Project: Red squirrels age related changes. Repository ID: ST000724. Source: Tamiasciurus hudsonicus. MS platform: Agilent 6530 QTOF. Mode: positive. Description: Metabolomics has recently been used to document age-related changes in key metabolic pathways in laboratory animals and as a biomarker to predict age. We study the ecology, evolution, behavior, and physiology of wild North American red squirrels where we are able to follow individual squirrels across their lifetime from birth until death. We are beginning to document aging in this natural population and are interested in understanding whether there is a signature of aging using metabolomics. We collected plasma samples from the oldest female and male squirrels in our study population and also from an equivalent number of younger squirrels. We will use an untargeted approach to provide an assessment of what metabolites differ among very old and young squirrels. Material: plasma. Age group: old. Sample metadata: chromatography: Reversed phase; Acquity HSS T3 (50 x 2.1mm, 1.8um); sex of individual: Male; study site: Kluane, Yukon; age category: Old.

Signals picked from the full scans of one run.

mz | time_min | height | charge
547.332 | 10.79 | 6.4e3 | 1
296.153 | 10.79 | 6.0e3 | 2
569.315 | 10.80 | 1.8e4 | 1
564.359 | 10.80 | 8.6e3 | 1
233.079 | 10.81 | 1.8e4 | 1
149.060 | 10.81 | 3.2e3 | -
179.104 | 10.83 | 1.1e4 | 1
171.148 | 10.83 | 3.6e3 | -
83.050 | 10.84 | 5.1e3 | -
285.097 | 10.84 | 4.3e3 | -
184.991 | 10.86 | 3.7e3 | -
143.960 | 10.86 | 3.6e3 | -
392.703 | 10.86 | 3.0e3 | 1
116.029 | 10.86 | 2.9e3 | -
247.096 | 10.89 | 3.8e3 | -
183.100 | 10.91 | 4.5e3 | 1
237.112 | 10.92 | 4.2e3 | 1
227.061 | 10.95 | 1.1e4 | 1
268.087 | 10.95 | 7.1e3 | -
283.053 | 10.95 | 5.9e3 | -
245.097 | 10.95 | 5.4e3 | -
135.080 | 10.95 | 5.4e3 | -
143.106 | 10.95 | 4.8e3 | 1
539.282 | 10.95 | 3.4e3 | 1
206.139 | 10.96 | 1.7e4 | -
134.547 | 10.96 | 1.5e4 | -
284.058 | 10.96 | 1.3e4 | 1
97.101 | 10.96 | 1.1e4 | 1
203.127 | 10.96 | 9.4e3 | 1
431.138 | 10.96 | 9.2e3 | 1
401.177 | 10.96 | 7.1e3 | 1
430.130 | 10.96 | 5.4e3 | -
125.542 | 10.96 | 5.0e3 | -
83.086 | 10.96 | 2.8e3 | -
233.077 | 10.96 | 1.2e4 | -
625.250 | 10.96 | 8.5e3 | 1
208.087 | 10.96 | 8.2e3 | 2
153.091 | 10.96 | 7.5e3 | -
180.034 | 10.96 | 4.2e3 | -
107.085 | 10.96 | 3.6e3 | -
399.187 | 10.96 | 3.4e3 | 1
829.319 | 10.97 | 3.3e3 | 1
374.253 | 11.01 | 3.4e3 | -
253.066 | 11.04 | 5.7e3 | -
246.022 | 11.05 | 1.3e4 | -
189.023 | 11.05 | 8.4e3 | 1
339.093 | 11.05 | 5.7e3 | 1
230.050 | 11.05 | 5.5e3 | -
277.041 | 11.05 | 4.8e3 | 1
115.529 | 11.05 | 4.6e3 | -
173.057 | 11.05 | 3.4e3 | -
236.015 | 11.06 | 5.7e3 | 1
235.029 | 11.06 | 5.4e3 | -
195.040 | 11.06 | 4.9e3 | 1
653.337 | 11.06 | 5.1e3 | 1
338.164 | 11.06 | 4.4e3 | 2
287.051 | 11.06 | 2.8e3 | -
242.043 | 11.09 | 1.0e4 | -
220.061 | 11.09 | 7.8e3 | -
243.087 | 11.10 | 5.3e3 | 1
265.074 | 11.10 | 4.1e3 | -
255.122 | 11.12 | 5.7e3 | 1
323.150 | 11.13 | 1.2e4 | 1
345.133 | 11.13 | 6.3e3 | 1
245.118 | 11.13 | 5.0e3 | -
269.137 | 11.14 | 8.6e3 | -
251.127 | 11.14 | 2.8e3 | -
224.107 | 11.15 | 2.9e3 | -
218.139 | 11.16 | 3.9e3 | -
201.112 | 11.16 | 8.5e3 | -
383.169 | 11.24 | 1.4e4 | 1
169.122 | 11.24 | 8.9e3 | 1
167.143 | 11.24 | 5.3e3 | 1
254.051 | 11.24 | 3.2e3 | -
209.096 | 11.25 | 9.4e3 | -
237.113 | 11.26 | 3.3e3 | -
187.133 | 11.26 | 3.3e3 | -
151.050 | 11.26 | 3.5e3 | -
228.130 | 11.26 | 3.2e3 | -
237.110 | 11.27 | 3.3e3 | -
195.100 | 11.28 | 1.3e4 | 1
717.821 | 11.28 | 2.9e3 | 2
155.107 | 11.29 | 9.5e3 | -
109.101 | 11.30 | 3.1e3 | -
163.039 | 11.31 | 6.6e3 | -
591.361 | 11.31 | 4.2e3 | 1
217.048 | 11.32 | 1.4e4 | 1
613.341 | 11.32 | 1.0e4 | 1
318.166 | 11.32 | 7.3e3 | 2
608.385 | 11.32 | 5.9e3 | 1
591.358 | 11.32 | 3.5e3 | 1
307.174 | 11.33 | 4.8e3 | 2
379.210 | 11.34 | 4.9e3 | 1
401.195 | 11.36 | 3.4e3 | 1
667.298 | 11.36 | 1.3e4 | 2
678.289 | 11.36 | 4.9e3 | 2
383.169 | 11.37 | 6.1e3 | 1
167.140 | 11.37 | 3.5e3 | -
213.147 | 11.40 | 3.0e3 | -
184.988 | 11.46 | 3.6e3 | -
177.127 | 11.47 | 3.9e3 | -
301.216 | 11.50 | 2.9e3 | -
229.141 | 11.51 | 5.8e3 | -
553.263 | 11.51 | 5.8e3 | 1
319.226 | 11.51 | 3.7e3 | -
301.212 | 11.51 | 3.3e3 | -
313.180 | 11.54 | 4.2e3 | 1
349.187 | 11.55 | 3.9e3 | 2
697.361 | 11.55 | 3.8e3 | 1
239.127 | 11.55 | 3.7e3 | -
360.176 | 11.56 | 7.2e3 | 2
357.698 | 11.56 | 3.1e3 | -
184.990 | 11.57 | 3.4e3 | -
197.115 | 11.58 | 1.8e4 | 1
157.122 | 11.58 | 1.3e4 | 1
139.112 | 11.58 | 1.3e4 | 1
273.161 | 11.58 | 8.8e3 | 1
267.122 | 11.59 | 8.1e3 | 1
209.117 | 11.59 | 6.6e3 | -
121.099 | 11.59 | 3.1e3 | -
201.112 | 11.61 | 3.4e3 | -
184.994 | 11.62 | 3.2e3 | -
225.112 | 11.64 | 3.6e3 | -
315.195 | 11.66 | 8.8e3 | 1
317.613 | 11.66 | 5.8e3 | 1
379.212 | 11.66 | 9.6e3 | 1
549.230 | 11.66 | 5.3e3 | 1
491.228 | 11.66 | 2.8e3 | 1
185.117 | 11.68 | 3.1e3 | -
791.339 | 11.69 | 1.3e4 | 2
246.114 | 11.69 | 3.9e3 | -
831.318 | 11.69 | 3.0e3 | 2
369.154 | 11.70 | 9.3e3 | 1
311.151 | 11.70 | 3.8e3 | -
802.328 | 11.70 | 3.2e3 | 2
131.049 | 11.71 | 3.5e3 | -
317.210 | 11.72 | 2.8e3 | -
211.097 | 11.74 | 5.2e3 | -
334.205 | 11.75 | 4.6e3 | -
383.170 | 11.76 | 5.5e3 | 1
343.178 | 11.76 | 4.1e3 | -
281.189 | 11.76 | 5.1e3 | 1
299.200 | 11.76 | 4.6e3 | -
528.280 | 11.76 | 3.3e3 | 1
533.236 | 11.77 | 1.0e4 | 1
549.219 | 11.77 | 3.0e3 | -
184.994 | 11.78 | 3.3e3 | -
109.102 | 11.79 | 3.3e3 | -
340.180 | 11.80 | 7.0e3 | 2
657.368 | 11.80 | 6.3e3 | 1
261.078 | 11.80 | 6.2e3 | 1
329.189 | 11.80 | 5.2e3 | 2
169.122 | 11.80 | 4.7e3 | 1
337.699 | 11.80 | 3.7e3 | 2
652.414 | 11.80 | 3.7e3 | 1
318.197 | 11.80 | 3.3e3 | 2
340.178 | 11.81 | 7.9e3 | 2
635.384 | 11.81 | 2.9e3 | 1
283.062 | 11.81 | 3.1e3 | -
584.543 | 11.85 | 1.4e4 | -
584.294 | 11.85 | 1.0e4 | 2
585.043 | 11.85 | 4.7e3 | -
778.721 | 11.86 | 4.4e3 | 3
190.086 | 11.86 | 2.7e3 | -
223.095 | 11.86 | 6.1e3 | -
191.086 | 11.87 | 6.0e3 | 1
213.067 | 11.87 | 3.4e3 | -
425.143 | 11.89 | 3.1e3 | 1
286.112 | 11.91 | 3.4e3 | -
183.100 | 11.92 | 6.1e3 | 1
143.106 | 11.93 | 3.3e3 | -
253.112 | 11.95 | 3.1e3 | -
125.096 | 11.95 | 3.1e3 | -
227.129 | 11.96 | 6.7e3 | 1
245.138 | 11.96 | 4.6e3 | -
268.125 | 11.96 | 3.4e3 | -
382.190 | 12.00 | 1.1e4 | 2
261.077 | 12.00 | 5.4e3 | -
269.136 | 12.00 | 4.9e3 | -
371.197 | 12.00 | 4.3e3 | 2
741.388 | 12.00 | 3.3e3 | 1
360.208 | 12.00 | 3.0e3 | -
379.711 | 12.01 | 5.6e3 | 2
211.133 | 12.01 | 3.9e3 | 1
245.140 | 12.03 | 3.9e3 | -
361.145 | 12.04 | 3.0e3 | -
223.094 | 12.07 | 5.2e3 | -
383.171 | 12.11 | 3.6e3 | 1
509.239 | 12.13 | 7.2e3 | 1
343.178 | 12.13 | 2.9e3 | -
353.232 | 12.14 | 4.6e3 | 1
549.232 | 12.14 | 4.0e3 | 1
184.991 | 12.15 | 3.7e3 | -
126.977 | 12.17 | 6.3e3 | -
265.144 | 12.21 | 3.1e3 | -
308.155 | 12.24 | 7.9e3 | 1
362.193 | 12.24 | 7.1e3 | 2
351.200 | 12.24 | 5.0e3 | 2
359.713 | 12.24 | 4.4e3 | 2
340.209 | 12.24 | 3.4e3 | -
